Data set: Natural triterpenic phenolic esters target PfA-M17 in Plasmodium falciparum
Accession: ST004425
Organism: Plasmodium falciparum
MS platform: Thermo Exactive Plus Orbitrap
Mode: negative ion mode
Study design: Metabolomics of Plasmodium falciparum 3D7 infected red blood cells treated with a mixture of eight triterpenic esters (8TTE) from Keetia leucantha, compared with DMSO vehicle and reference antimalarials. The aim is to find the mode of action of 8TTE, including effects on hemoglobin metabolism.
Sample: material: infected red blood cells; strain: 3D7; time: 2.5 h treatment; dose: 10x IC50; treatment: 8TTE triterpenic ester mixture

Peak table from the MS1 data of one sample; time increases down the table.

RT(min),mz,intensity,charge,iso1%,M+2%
19.57,370.215,1.8e6,1,26,39
19.57,285.126,1.5e6,-,-,-
19.57,561.391,9.7e5,-,-,-
19.57,625.516,9.7e5,-,-,-
19.57,648.459,8.9e5,-,-,-
19.57,343.224,8.1e5,-,-,-
19.57,747.564,6.8e5,-,-,-
19.57,415.354,6.1e5,-,-,-
19.57,342.210,5.1e5,-,-,-
19.57,645.448,5.0e5,-,-,-
19.57,612.422,4.8e5,-,-,-
19.58,350.234,5.1e6,1,21,-
19.58,385.307,4.7e6,1,21,-
19.58,352.249,2.8e6,1,22,-
19.58,360.220,2.5e6,1,14,20
19.58,401.302,2.1e6,1,21,-
19.58,404.227,1.8e6,-,-,-
19.58,566.417,1.6e6,1,33,-
19.58,597.412,1.5e6,1,31,-
19.58,410.255,1.4e6,-,-,-
19.58,474.391,1.3e6,1,30,-
19.58,543.333,1.2e6,1,34,-
19.58,484.412,1.2e6,1,25,-
19.58,565.422,1.1e6,-,-,-
19.58,649.443,1.0e6,-,-,-
19.58,400.234,1.0e6,-,-,-
19.58,357.228,9.2e5,-,-,-
19.58,413.266,9.1e5,-,-,-
19.58,403.230,8.8e5,-,-,-
19.58,386.211,7.6e5,-,-,-
19.58,610.444,7.5e5,-,-,-
19.58,633.496,7.5e5,-,-,-
19.58,341.281,7.1e5,-,-,-
19.58,527.370,6.9e5,-,-,-
19.58,372.259,6.7e5,-,-,-
19.58,713.580,6.3e5,-,-,-
19.58,592.432,6.1e5,-,-,-
19.58,465.297,4.9e5,-,-,-
19.58,609.413,4.8e5,-,-,-
19.58,494.396,4.7e5,-,-,-
19.59,279.160,4.3e6,1,16,-
19.59,555.401,1.6e6,1,26,-
19.59,598.444,1.5e6,1,37,-
19.59,251.176,1.1e6,-,-,-
19.59,591.438,9.3e5,-,-,-
19.59,622.443,7.0e5,-,-,-
19.59,618.448,6.7e5,-,-,-
19.59,513.391,4.9e5,-,-,-
19.60,603.438,4.7e6,1,32,-
19.60,346.223,3.3e6,1,19,-
19.60,619.433,2.0e6,1,27,-
19.60,569.417,1.7e6,1,33,-
19.60,580.433,1.2e6,1,32,-
19.60,316.249,9.7e5,-,-,-
19.60,294.171,9.0e5,-,-,-
19.60,322.239,8.8e5,-,-,-
19.60,624.459,8.8e5,1,35,-
19.60,535.412,7.4e5,-,-,-
19.60,318.209,6.1e5,-,-,-
19.60,610.480,5.3e5,-,-,-
19.60,450.347,5.1e5,-,-,-
19.60,527.407,5.0e5,-,-,-
19.60,305.208,4.9e5,-,-,-
19.60,565.386,4.8e5,-,-,-
19.61,567.401,4.1e6,1,33,-
19.61,358.260,3.4e6,1,16,-
19.61,525.391,2.8e6,1,27,-
19.61,579.402,2.3e6,1,29,-
19.61,335.211,2.0e6,-,-,-
19.61,636.459,1.2e6,1,46,-
19.61,603.485,9.5e5,-,-,-
19.61,621.449,7.4e5,-,-,-
19.61,373.220,6.9e5,-,-,-
19.61,552.438,5.8e5,-,-,-
19.61,640.491,4.7e5,-,-,-
19.62,568.433,4.9e6,1,35,-
19.62,401.338,2.5e6,-,-,-
19.62,374.216,2.2e6,-,-,-
19.62,683.569,1.3e6,1,39,-
19.62,495.344,1.2e6,1,28,-
19.62,330.209,1.1e6,-,-,-
19.62,497.360,1.1e6,1,27,-
19.62,304.168,9.2e5,-,-,-
19.62,620.464,9.2e5,1,48,-
19.62,550.422,7.4e5,-,-,-
19.62,608.464,7.4e5,-,-,-
19.62,350.195,7.2e5,-,-,-
19.62,306.184,7.1e5,-,-,-
19.62,559.373,4.9e5,-,-,-
19.62,605.417,4.8e5,-,-,-
19.63,539.407,3.7e6,1,30,-
19.63,438.359,2.8e6,1,29,-
19.63,638.475,2.2e6,1,36,-
19.63,332.223,1.5e6,-,-,-
19.63,594.449,1.4e6,1,40,-
19.63,622.480,1.1e6,-,-,-
19.63,392.244,9.6e5,-,-,-
19.63,553.423,7.8e5,-,-,-
19.63,554.417,6.9e5,-,-,-
19.63,479.385,6.3e5,-,-,-
